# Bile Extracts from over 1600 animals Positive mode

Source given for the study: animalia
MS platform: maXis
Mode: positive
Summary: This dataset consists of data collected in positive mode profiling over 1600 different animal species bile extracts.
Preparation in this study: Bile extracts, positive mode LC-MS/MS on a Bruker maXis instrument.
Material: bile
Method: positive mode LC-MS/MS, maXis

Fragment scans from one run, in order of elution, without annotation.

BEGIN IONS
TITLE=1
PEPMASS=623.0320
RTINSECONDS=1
331.9528 140
393.9682 244
413.9767 166
415.9720 137
455.9856 211
475.9932 227
477.9892 406
540.0063 999
558.0182 366
623.0311 910
END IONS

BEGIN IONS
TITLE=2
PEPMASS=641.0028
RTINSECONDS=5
316.1934 122
318.9337 117
365.1244 114
374.8275 110
456.0113 141
582.0171 111
601.8892 162
602.0114 999
602.9789 134
603.0192 152
END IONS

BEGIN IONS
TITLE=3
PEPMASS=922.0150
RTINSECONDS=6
301.1387 145
302.1515 42
677.9713 38
789.9893 28
922.0097 999
END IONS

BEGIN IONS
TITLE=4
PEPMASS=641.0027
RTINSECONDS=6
249.0186 83
343.2219 83
455.7023 92
499.9599 94
602.0289 999
603.0272 84
641.0078 109
END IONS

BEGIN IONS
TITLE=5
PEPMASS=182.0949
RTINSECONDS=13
95.0460 93
95.0643 259
96.0656 54
109.0790 999
110.0766 155
119.0606 81
121.0805 62
136.0867 339
147.0572 54
182.0950 373
END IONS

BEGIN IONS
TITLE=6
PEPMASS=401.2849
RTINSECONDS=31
116.0749 140
156.1145 149
158.0976 239
172.0957 178
175.1208 999
199.1821 648
227.1756 103
271.1748 320
288.2072 88
401.2815 563
END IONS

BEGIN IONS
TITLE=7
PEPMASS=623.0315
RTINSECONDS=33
331.9533 112
393.9690 248
413.9746 146
455.9893 231
475.9941 197
477.9883 370
540.0057 999
541.0038 134
558.0174 321
623.0333 915
END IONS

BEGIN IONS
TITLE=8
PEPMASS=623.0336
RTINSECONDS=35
393.9715 217
413.9771 159
415.9741 146
455.9868 175
475.9932 246
477.9902 390
540.0056 999
541.0089 137
558.0162 292
623.0322 846
END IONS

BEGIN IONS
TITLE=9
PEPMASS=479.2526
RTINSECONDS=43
159.0805 120
166.0565 988
167.0643 116
185.0941 579
185.1658 752
201.1284 180
203.1026 565
213.1610 161
249.0904 239
267.1032 999
END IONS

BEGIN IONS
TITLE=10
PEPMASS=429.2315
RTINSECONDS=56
173.0946 114
185.0548 247
185.0951 159
187.1088 174
215.1400 999
216.1445 160
225.1049 90
245.1145 134
328.0870 97
330.1566 101
END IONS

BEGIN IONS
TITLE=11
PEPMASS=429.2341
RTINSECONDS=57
100.0816 166
116.0719 108
132.0975 86
141.0680 85
187.1109 90
213.0516 116
213.0856 96
215.1372 999
230.0791 96
245.1200 138
END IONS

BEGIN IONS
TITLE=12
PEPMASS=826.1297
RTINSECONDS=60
146.0603 67
188.0703 467
189.0760 90
203.1158 49
205.0986 138
478.0015 38
539.9848 43
621.9216 67
622.0286 999
623.0364 118
END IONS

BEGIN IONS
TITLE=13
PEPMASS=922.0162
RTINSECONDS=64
132.0981 35
173.0952 44
231.0558 40
301.1341 40
393.0105 34
592.2946 36
677.9658 35
686.1443 48
789.9692 38
922.0128 999
END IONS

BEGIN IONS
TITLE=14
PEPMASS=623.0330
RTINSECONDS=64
393.9694 225
413.9748 158
415.9740 125
455.9860 192
475.9930 236
477.9891 401
540.0063 999
541.0081 127
558.0179 335
623.0318 975
END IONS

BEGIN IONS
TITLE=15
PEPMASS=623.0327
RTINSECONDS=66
331.9541 150
393.9703 255
413.9764 158
415.9727 166
455.9879 212
475.9943 250
477.9886 392
540.0060 999
558.0150 378
623.0320 938
END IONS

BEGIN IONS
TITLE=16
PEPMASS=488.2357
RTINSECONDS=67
144.0848 136
157.0995 150
171.0775 87
173.0686 110
173.0946 697
183.1143 124
185.0955 151
201.1241 999
229.1164 241
260.1274 158
END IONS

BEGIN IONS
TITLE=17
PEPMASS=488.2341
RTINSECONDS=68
141.1001 79
144.0816 97
173.0933 999
174.1001 101
183.1175 91
201.1253 920
229.1173 111
243.1331 52
245.1151 49
260.1282 92
END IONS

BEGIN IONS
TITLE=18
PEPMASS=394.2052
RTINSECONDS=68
120.0844 151
136.0786 999
158.0850 94
167.0816 93
197.0540 84
206.0903 88
236.0934 409
237.0996 114
294.1919 384
394.2027 173
END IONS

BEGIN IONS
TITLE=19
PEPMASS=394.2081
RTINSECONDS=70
120.0863 125
136.0771 999
140.0699 117
158.0881 127
206.0922 103
218.0776 114
236.0908 216
252.1589 117
294.1861 468
394.2092 105
END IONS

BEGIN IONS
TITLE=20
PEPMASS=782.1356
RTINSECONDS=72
144.0823 999
145.0854 172
160.1290 28
161.1090 126
621.9434 22
622.0273 154
END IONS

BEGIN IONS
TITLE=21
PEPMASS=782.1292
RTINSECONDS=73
144.0827 999
145.0850 113
160.1356 24
161.1125 56
622.0309 131
623.0432 30
END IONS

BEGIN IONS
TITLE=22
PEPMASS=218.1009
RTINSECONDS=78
100.0423 79
103.0574 94
120.0846 96
130.0670 83
143.0769 105
144.0837 999
145.0756 126
148.0696 79
190.1017 106
203.0676 123
END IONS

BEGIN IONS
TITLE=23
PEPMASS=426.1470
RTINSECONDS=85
100.0809 329
167.0765 62
169.0923 60
169.1345 84
185.0928 278
187.1054 60
213.0887 82
215.1393 999
327.0799 185
330.1617 92
END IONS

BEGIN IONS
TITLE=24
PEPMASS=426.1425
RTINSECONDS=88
100.0793 163
169.1104 87
185.0971 77
187.1135 138
215.1387 999
229.1579 67
253.1145 67
295.1279 177
327.0774 230
330.1633 68
END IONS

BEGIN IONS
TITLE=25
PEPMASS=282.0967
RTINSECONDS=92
119.0527 287
123.0501 114
136.0523 109
136.0780 999
165.0595 152
183.1142 87
200.0736 204
206.0966 93
209.1353 99
218.0841 125
END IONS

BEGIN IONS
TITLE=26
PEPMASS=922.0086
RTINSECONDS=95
142.9482 672
197.0767 635
301.1524 728
304.0770 999
338.9413 719
495.1501 644
565.9414 878
690.2273 709
END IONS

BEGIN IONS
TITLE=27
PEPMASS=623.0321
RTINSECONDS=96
331.9542 112
393.9701 224
413.9762 167
415.9723 149
455.9881 211
475.9938 239
477.9883 413
540.0054 999
558.0176 346
623.0315 936
END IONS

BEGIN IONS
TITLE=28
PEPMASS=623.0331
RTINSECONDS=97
331.9513 130
393.9689 241
413.9754 162
415.9731 154
455.9872 208
475.9933 259
477.9900 412
540.0062 999
558.0182 366
623.0311 928
END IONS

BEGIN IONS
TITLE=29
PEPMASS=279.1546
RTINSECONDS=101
121.0309 278
146.0799 71
149.0277 999
150.0203 112
150.0375 73
178.0831 111
191.0762 110
192.0339 70
204.0937 98
216.0755 108
END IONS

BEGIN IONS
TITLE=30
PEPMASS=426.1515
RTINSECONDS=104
100.0625 48
100.0807 200
143.1165 62
169.1008 65
185.0945 139
187.1111 120
213.0897 76
215.1383 999
225.1262 49
327.0857 106
END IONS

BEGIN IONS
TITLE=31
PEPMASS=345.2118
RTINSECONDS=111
152.0649 111
153.0714 173
215.0281 148
228.0740 90
229.1019 109
233.0336 201
251.0475 211
327.0055 99
327.0779 999
328.0782 290
END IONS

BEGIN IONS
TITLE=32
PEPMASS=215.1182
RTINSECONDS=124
107.0722 37
114.0951 34
134.0641 80
157.0776 120
167.0625 34
169.0740 32
173.0694 122
174.0797 176
187.0900 72
215.1210 999
END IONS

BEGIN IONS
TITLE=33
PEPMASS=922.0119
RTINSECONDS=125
281.0523 33
301.1412 108
630.0714 35
643.9963 32
657.9641 58
789.9869 35
790.7446 34
922.0082 999
END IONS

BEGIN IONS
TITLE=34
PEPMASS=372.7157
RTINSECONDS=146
147.1134 270
157.1370 621
185.0562 269
186.0869 150
201.1264 176
202.0842 201
215.1398 151
230.0324 147
230.0790 999
301.1111 342
END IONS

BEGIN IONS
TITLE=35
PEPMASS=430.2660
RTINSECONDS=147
127.0882 229
157.1348 165
169.0987 253
173.0920 145
186.1234 742
197.0940 330
214.1217 999
215.1331 271
217.1539 176
243.1325 184
END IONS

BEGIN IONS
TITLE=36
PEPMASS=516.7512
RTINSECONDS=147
157.1384 217
175.1216 300
187.1113 271
201.1267 999
217.1209 354
229.1172 311
229.1512 156
274.1893 324
300.1581 214
359.1824 154
END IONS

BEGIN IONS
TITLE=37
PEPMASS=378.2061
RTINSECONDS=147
110.0775 120
114.0988 125
120.0831 999
136.0804 212
188.0609 151
190.0951 383
201.1201 121
215.1437 152
220.0992 210
278.1979 439
END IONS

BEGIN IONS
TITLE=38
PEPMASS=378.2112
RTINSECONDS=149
110.0735 155
114.1037 217
120.0836 999
136.0766 136
156.0714 127
157.0765 85
173.1302 112
220.0947 146
278.1987 333
378.2104 263
END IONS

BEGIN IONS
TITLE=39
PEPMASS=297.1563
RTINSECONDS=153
150.0542 461
178.0505 239
192.1028 411
196.0615 999
214.0723 249
220.0968 974
221.1024 242
238.1056 475
262.1198 238
297.1564 554
END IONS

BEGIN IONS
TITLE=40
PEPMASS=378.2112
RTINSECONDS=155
114.1069 255
120.0831 999
121.0893 134
156.0816 234
190.0969 264
214.1172 115
220.0972 358
261.1729 131
278.1940 575
378.2108 372
END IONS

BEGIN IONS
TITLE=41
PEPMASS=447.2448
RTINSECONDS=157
129.1067 204
157.1378 350
169.0718 153
173.1299 209
183.1144 182
187.1453 576
201.1240 999
215.1349 189
217.0861 182
229.1209 290
END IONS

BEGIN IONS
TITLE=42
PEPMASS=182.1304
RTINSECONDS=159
110.0700 94
124.0212 86
124.0509 519
126.0703 321
138.0713 151
139.0759 999
140.0862 136
152.0864 104
153.0790 112
182.1310 379
END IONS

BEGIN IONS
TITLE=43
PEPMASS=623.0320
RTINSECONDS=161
393.9702 209
413.9761 133
415.9702 136
455.9862 196
475.9931 227
477.9884 381
540.0063 999
541.0072 122
558.0172 304
623.0316 859
END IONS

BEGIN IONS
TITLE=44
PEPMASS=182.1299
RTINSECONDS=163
110.0695 32
112.1189 30
124.0527 608
125.0578 59
126.0654 126
138.0625 39
139.0765 999
140.0830 91
152.0883 66
182.1296 241
END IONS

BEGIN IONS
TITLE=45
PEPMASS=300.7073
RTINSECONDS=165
130.0860 233
143.1179 99
147.1117 313
155.1188 159
159.0890 120
183.1142 376
199.1788 103
200.1400 999
228.1347 464
260.1974 187
END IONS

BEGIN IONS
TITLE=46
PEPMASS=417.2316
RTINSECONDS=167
102.0583 155
129.1054 999
132.1042 399
157.0994 322
197.1297 834
198.1313 87
201.1211 115
229.1514 92
243.1342 750
244.1363 134
END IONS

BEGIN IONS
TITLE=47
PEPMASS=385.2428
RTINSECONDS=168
110.0721 277
129.1024 256
143.1208 212
156.0764 331
175.1212 191
185.1655 171
186.1185 208
215.1371 432
229.1572 999
243.1086 205
END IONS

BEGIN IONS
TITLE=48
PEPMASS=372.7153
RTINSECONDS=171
132.1028 121
147.1150 121
157.1353 283
188.0735 330
197.1284 658
205.0981 125
215.1393 999
216.1425 134
230.0787 399
301.1141 170
END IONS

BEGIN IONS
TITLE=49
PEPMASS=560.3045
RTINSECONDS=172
126.0581 77
157.1356 73
187.1464 71
195.1125 74
201.1251 50
215.1408 46
279.1321 999
280.1366 155
376.1845 711
377.1843 172
END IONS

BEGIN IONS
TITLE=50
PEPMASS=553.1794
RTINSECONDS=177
120.0825 37
141.0172 108
142.0588 36
147.1134 30
188.0700 116
201.1274 25
202.0911 24
229.1559 23
288.0833 999
289.0869 127
END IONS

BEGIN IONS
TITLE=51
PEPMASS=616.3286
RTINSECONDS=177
186.0881 322
197.1296 97
201.1243 999
202.1263 124
229.1182 568
254.1498 120
286.1390 112
299.1702 122
303.1675 226
414.1995 209
END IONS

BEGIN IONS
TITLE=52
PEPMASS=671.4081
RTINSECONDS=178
147.0791 519
199.1816 999
218.1134 696
227.1754 975
228.0999 219
228.1343 465
228.1796 206
299.1690 427
332.1523 258
340.2624 200
END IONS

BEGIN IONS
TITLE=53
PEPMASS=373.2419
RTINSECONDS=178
110.0704 300
129.0682 558
129.1034 416
132.1045 322
143.1170 999
157.1357 294
188.0703 542
197.1295 604
215.1396 367
243.1344 301
END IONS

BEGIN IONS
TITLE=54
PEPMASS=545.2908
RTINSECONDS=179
169.0994 166
185.1660 479
186.0912 218
186.1252 614
201.1237 999
213.1606 404
214.1194 388
229.1178 338
243.1329 272
327.2002 346
END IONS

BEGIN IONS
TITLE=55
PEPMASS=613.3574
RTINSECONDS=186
157.1364 251
185.0956 83
185.1287 897
186.1341 87
211.1428 91
215.1364 140
245.1125 999
246.1128 166
256.1657 879
257.1659 130
END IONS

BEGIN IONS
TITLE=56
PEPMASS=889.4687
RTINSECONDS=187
175.1198 138
243.1356 57
267.1140 68
326.1705 92
344.1795 87
455.2100 119
473.2317 57
643.9962 110
845.4428 60
889.4705 999
END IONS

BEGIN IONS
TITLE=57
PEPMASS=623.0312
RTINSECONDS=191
331.9532 145
393.9708 253
413.9783 168
415.9714 145
455.9903 241
475.9943 239
477.9901 403
540.0046 999
558.0165 358
623.0315 902
END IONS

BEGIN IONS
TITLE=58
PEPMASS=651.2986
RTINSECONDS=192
120.0832 553
187.0731 503
235.1078 999
245.0771 654
258.1079 559
263.1012 357
279.1682 409
302.0974 771
373.1335 716
492.2074 382
END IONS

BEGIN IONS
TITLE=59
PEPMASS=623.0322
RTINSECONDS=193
331.9516 124
393.9712 167
413.9761 141
415.9689 116
455.9886 214
475.9915 264
477.9902 346
540.0059 999
558.0167 348
623.0305 909
END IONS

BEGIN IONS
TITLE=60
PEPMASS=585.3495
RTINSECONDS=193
187.1116 149
199.1813 999
213.1560 132
215.1388 287
227.1770 426
228.1283 192
229.1510 189
244.0872 136
258.1442 235
296.1927 150
END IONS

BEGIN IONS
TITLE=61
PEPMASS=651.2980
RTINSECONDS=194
120.0828 728
187.0731 522
231.1153 367
235.1079 999
245.0764 449
258.1080 559
263.0995 475
279.1690 463
302.0975 790
373.1363 666
END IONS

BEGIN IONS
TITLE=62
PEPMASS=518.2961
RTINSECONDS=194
120.0829 310
121.0855 25
157.1363 106
185.1281 129
186.1348 22
187.1086 999
188.1124 87
217.1329 53
245.1308 47
334.1732 67
END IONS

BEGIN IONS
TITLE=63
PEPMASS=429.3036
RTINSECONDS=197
129.1021 88
136.0778 139
157.1067 90
173.1276 158
199.1826 999
200.1855 90
203.1412 340
216.1263 217
227.1750 582
228.1771 103
END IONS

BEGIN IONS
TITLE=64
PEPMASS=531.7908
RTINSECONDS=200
120.0823 326
136.0806 329
175.1200 311
185.1653 999
201.1246 363
213.1610 690
228.1356 193
286.1423 363
404.2267 216
529.2895 232
END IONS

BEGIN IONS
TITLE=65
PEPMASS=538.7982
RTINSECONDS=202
136.0775 582
159.0931 213
173.1296 198
175.1173 206
199.1805 999
227.1022 185
227.1786 526
298.1401 297
316.1499 290
404.2218 216
END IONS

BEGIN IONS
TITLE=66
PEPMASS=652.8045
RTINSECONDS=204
110.0743 147
157.0988 120
201.1225 137
215.1403 158
217.1178 999
218.1223 182
263.1422 155
304.1496 127
455.2083 165
650.3431 117
END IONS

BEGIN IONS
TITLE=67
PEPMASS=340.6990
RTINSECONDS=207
108.0061 182
120.0836 187
125.9978 107
126.0237 999
172.1100 168
194.0884 111
225.1020 219
243.1106 444
265.1930 139
327.0725 236
END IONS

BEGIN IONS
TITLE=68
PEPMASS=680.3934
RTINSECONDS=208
129.1072 62
156.0765 68
187.1093 74
229.1163 75
230.1248 64
284.1314 62
306.1438 61
555.3812 72
622.0198 153
680.4000 999
END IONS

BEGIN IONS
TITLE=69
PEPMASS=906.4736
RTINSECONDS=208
185.1662 164
213.1583 160
248.1229 183
256.1416 274
284.1400 390
385.1844 200
513.2504 173
531.2577 999
532.2629 297
694.3239 254
END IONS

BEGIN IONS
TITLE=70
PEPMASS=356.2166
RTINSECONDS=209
132.1047 265
136.0766 214
194.0975 85
195.0782 100
197.1310 999
198.1299 166
202.1022 107
224.0380 121
224.0730 146
267.1203 92
END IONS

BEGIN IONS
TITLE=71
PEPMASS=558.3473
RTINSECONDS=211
110.0723 179
197.1353 232
200.1407 642
201.1258 603
215.1374 999
216.1456 209
228.1365 215
229.1260 348
243.1378 197
314.1762 184
END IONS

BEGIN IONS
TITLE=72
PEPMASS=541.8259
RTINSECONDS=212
157.1358 999
185.1292 821
227.1057 156
229.1551 139
256.1653 496
260.1982 150
342.1305 842
343.1273 140
427.2180 165
455.2099 366
END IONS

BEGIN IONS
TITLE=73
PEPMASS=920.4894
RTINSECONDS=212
227.1799 160
248.1244 243
256.1454 214
284.1401 434
385.1801 222
513.2487 141
531.2554 999
532.2565 370
694.3141 280
920.4856 149
END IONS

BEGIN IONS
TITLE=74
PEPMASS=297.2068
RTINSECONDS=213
195.0966 108
239.1273 214
253.1558 145
253.1956 104
267.1612 103
281.1873 117
282.1372 145
282.1812 999
283.1862 263
297.2034 320
END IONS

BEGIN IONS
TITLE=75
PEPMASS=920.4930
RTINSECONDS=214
199.1811 121
227.1762 183
248.1245 259
256.1444 243
284.1400 458
385.1870 283
513.2460 147
531.2554 999
532.2567 315
694.3221 258
END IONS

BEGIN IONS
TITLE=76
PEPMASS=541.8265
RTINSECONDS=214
157.1364 707
185.1288 808
185.1678 361
213.1582 529
215.1395 999
229.1531 402
256.1639 361
263.1400 609
342.1310 606
455.2111 418
END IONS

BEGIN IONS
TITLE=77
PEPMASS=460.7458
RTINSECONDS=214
130.0505 385
136.0782 250
147.0785 561
159.0947 351
199.1819 999
200.1840 369
227.1769 501
248.1270 336
256.1415 394
284.1381 419
END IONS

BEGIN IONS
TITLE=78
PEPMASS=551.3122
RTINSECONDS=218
120.0872 88
126.0250 61
223.1496 86
352.2606 105
364.2975 73
370.2713 111
382.3160 85
426.3032 131
533.2997 187
551.3123 999
END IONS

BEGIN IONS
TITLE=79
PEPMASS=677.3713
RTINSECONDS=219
120.0855 153
136.0790 183
185.1672 180
188.0716 109
205.0964 153
213.1585 137
267.1471 115
302.1488 999
303.1521 186
465.1962 96
END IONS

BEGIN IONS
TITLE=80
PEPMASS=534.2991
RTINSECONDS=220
171.1142 119
185.0967 138
187.1441 522
199.1104 399
227.1052 317
229.1562 999
230.1569 185
340.1884 148
409.2091 105
425.1917 117
END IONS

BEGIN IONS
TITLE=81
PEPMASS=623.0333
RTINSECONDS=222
393.9705 206
413.9755 152
415.9702 139
455.9875 189
475.9940 221
477.9907 377
540.0057 999
541.0073 136
558.0167 292
623.0314 819
END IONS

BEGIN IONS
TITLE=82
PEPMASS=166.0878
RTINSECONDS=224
103.0274 55
103.0569 592
110.0634 52
118.0650 60
120.0842 999
121.0823 125
122.0561 52
END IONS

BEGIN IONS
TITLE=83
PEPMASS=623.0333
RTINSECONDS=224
393.9685 223
413.9760 128
415.9734 133
455.9863 202
475.9945 209
477.9889 360
540.0049 999
541.0085 133
558.0198 349
623.0320 964
END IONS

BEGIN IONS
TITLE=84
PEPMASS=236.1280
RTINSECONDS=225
103.0572 111
107.0506 25
120.0829 999
121.0873 103
131.0499 31
149.0607 21
166.0891 42
END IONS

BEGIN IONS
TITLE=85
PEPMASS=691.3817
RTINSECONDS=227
136.0774 104
188.0746 109
199.1824 244
205.0986 144
215.1393 205
227.1767 241
261.1237 97
302.1489 999
303.1525 169
465.2095 159
END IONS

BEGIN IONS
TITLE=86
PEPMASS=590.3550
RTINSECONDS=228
110.0737 42
120.0848 278
187.1446 115
197.1302 166
215.1427 91
217.1302 47
229.1541 999
230.1614 143
245.1239 54
376.2193 70
END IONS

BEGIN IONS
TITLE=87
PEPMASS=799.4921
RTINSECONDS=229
171.1514 148
201.1272 187
300.1556 999
328.1882 156
385.2036 159
399.2217 569
413.2381 465
484.3088 210
498.2883 164
512.3109 226
END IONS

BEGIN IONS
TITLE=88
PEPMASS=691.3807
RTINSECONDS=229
199.1811 196
215.1396 735
227.1718 153
235.1084 380
263.1028 888
264.1082 139
302.1504 999
303.1515 195
376.1876 281
377.1931 175
END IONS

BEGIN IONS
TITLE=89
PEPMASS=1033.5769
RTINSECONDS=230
227.1758 308
248.1243 96
256.1417 74
284.1400 248
340.2579 222
385.1875 171
513.2401 88
531.2551 999
532.2637 275
694.3206 198
END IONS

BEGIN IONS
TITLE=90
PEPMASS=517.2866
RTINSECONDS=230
130.0548 781
136.0692 215
147.0804 574
199.1799 999
200.1842 290
227.1749 915
248.1216 603
256.1429 560
284.1391 455
367.1869 189
END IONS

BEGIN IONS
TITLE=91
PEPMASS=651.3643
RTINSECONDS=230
199.1792 66
227.1751 87
243.1425 39
340.2520 43
470.2953 41
470.3316 62
482.3600 50
526.3496 83
633.3454 60
651.3657 999
END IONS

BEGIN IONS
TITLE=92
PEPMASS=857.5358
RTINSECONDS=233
199.1832 266
227.1785 480
286.1366 522
399.2247 999
400.2276 254
484.3132 345
512.3060 688
513.3056 246
597.3972 217
625.3904 504
END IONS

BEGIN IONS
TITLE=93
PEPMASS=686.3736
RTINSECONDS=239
136.0732 338
159.0913 97
199.1809 999
200.1891 131
227.1764 889
228.1788 155
229.1554 102
256.1336 113
256.1526 136
390.2267 115
END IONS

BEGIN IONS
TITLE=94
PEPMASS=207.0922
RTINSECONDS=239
136.0876 35
152.0603 57
153.0781 65
154.0721 25
180.0554 28
180.0806 177
205.0432 24
207.0930 999
END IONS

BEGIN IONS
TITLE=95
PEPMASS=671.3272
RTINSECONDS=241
126.0247 191
227.1769 238
253.1946 316
490.3184 166
502.2965 655
503.2923 207
520.3131 999
521.3112 445
538.3177 182
546.3611 180
END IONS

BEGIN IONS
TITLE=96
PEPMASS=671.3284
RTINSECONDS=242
227.1793 135
236.0650 135
253.1976 157
321.2585 139
377.2832 116
502.2961 405
520.3113 999
521.3054 204
538.3137 171
556.3369 114
END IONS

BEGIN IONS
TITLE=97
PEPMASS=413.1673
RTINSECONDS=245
107.0510 37
120.0824 90
131.0525 68
146.0630 36
174.0914 78
184.0768 86
202.0861 999
203.0887 116
230.0855 54
248.0907 117
END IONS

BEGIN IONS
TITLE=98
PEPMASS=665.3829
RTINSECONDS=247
484.3399 97
485.3371 42
496.3718 41
540.3528 68
541.3553 38
622.0302 68
647.3624 41
647.3879 48
648.3973 37
665.3866 999
END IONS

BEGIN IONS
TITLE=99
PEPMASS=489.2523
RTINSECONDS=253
120.0796 325
199.1106 307
201.1161 154
211.1465 86
227.1033 999
229.1180 280
263.1399 728
264.1367 107
326.1730 84
374.1776 212
END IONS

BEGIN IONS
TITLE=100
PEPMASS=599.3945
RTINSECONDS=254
148.0049 666
173.1288 452
231.1757 315
542.2842 999
543.2966 648
560.2997 559
561.2969 401
578.3097 416
579.2999 364
597.3296 377
END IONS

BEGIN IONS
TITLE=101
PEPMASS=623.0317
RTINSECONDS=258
393.9699 224
413.9751 136
415.9720 143
455.9874 201
475.9936 222
477.9884 349
540.0061 978
541.0069 114
558.0181 329
623.0320 999
END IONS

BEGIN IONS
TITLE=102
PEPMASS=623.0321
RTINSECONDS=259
393.9695 238
413.9748 164
415.9699 136
455.9868 204
475.9929 239
477.9875 395
540.0065 999
541.0078 125
558.0159 340
623.0327 987
END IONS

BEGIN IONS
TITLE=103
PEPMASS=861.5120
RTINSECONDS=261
502.2964 436
503.2997 140
520.3077 999
521.3115 327
538.3187 417
539.3214 160
556.3291 493
557.3328 179
574.3412 242
575.3420 98
END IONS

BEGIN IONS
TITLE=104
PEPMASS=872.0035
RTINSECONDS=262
502.2969 318
520.3101 758
521.3134 250
538.3215 341
556.3313 367
574.3391 184
578.3098 214
596.3244 999
597.3251 366
598.3271 134
END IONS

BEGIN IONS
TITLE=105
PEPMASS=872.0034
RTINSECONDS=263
502.2953 275
520.3091 750
521.3137 223
538.3184 344
556.3302 330
557.3347 139
574.3405 165
578.3081 213
596.3212 999
597.3270 363
END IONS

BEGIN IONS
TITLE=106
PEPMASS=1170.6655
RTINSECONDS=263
520.3056 364
521.3127 253
538.3187 211
556.3312 363
557.3320 263
574.3410 295
575.3439 261
578.3124 265
596.3227 999
597.3250 370
END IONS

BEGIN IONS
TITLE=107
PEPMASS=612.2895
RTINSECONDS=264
193.1000 17
256.0182 45
538.3115 15
542.2881 23
557.2579 15
592.2586 23
594.1794 15
594.2760 82
595.2957 22
612.2869 999
END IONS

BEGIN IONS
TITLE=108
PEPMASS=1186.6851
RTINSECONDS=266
520.3044 83
556.3305 99
574.3326 80
578.3164 153
596.3224 999
597.3295 342
598.3260 102
612.2905 66
618.2997 72
1169.6558 59
END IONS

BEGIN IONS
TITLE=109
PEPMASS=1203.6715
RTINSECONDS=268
520.3036 271
538.3153 149
556.3307 195
574.3330 338
596.3254 999
597.3201 300
612.2881 141
618.2999 632
1169.6185 144
1191.6566 155
END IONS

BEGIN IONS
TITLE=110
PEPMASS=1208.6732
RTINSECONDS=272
520.3095 118
556.3267 109
574.3448 139
596.3216 299
597.3206 161
618.2032 95
618.3057 999
619.3088 352
1191.6499 259
1192.6378 140
END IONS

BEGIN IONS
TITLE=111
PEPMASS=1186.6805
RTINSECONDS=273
520.3073 122
556.3275 76
574.3400 141
575.3378 81
578.3255 149
596.2305 71
596.3251 999
597.3254 433
598.3216 128
618.2948 92
END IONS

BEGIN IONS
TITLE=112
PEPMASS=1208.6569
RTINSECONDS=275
520.3096 141
538.3155 94
574.3482 116
596.3295 296
597.3395 102
618.2007 109
618.3051 999
619.3109 280
1191.6422 116
1192.6478 160
END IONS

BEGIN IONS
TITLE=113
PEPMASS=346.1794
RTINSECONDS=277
152.0686 113
153.0733 204
232.1167 296
233.0379 351
251.0460 212
309.0534 79
327.0736 999
328.0750 269
329.0806 115
346.1816 415
END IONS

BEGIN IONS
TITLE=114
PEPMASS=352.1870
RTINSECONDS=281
111.0915 21
112.0411 32
132.0657 26
139.0750 44
140.0377 155
175.0857 141
182.1348 21
193.0960 999
194.1032 186
305.1800 45
END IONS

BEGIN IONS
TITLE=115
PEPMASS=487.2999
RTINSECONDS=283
144.0650 64
158.0928 50
187.1351 53
222.1297 53
253.1786 61
311.1512 69
415.2802 59
469.3102 60
485.2381 58
487.2997 999
END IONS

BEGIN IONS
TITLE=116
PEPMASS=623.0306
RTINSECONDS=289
393.9675 182
413.9774 144
415.9727 154
455.9834 162
475.9904 226
477.9888 406
540.0068 938
541.0092 129
558.0151 286
623.0334 999
END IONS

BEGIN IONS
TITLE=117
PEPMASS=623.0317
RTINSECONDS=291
331.9523 144
393.9735 245
413.9748 150
455.9876 192
475.9932 220
477.9895 403
540.0055 999
541.0088 150
558.0175 388
623.0323 977
END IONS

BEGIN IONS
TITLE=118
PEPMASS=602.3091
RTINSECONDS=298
140.0719 77
184.0737 78
226.0100 79
253.2014 89
278.1331 81
378.3091 275
431.2718 86
489.3388 70
600.2845 91
602.3132 999
END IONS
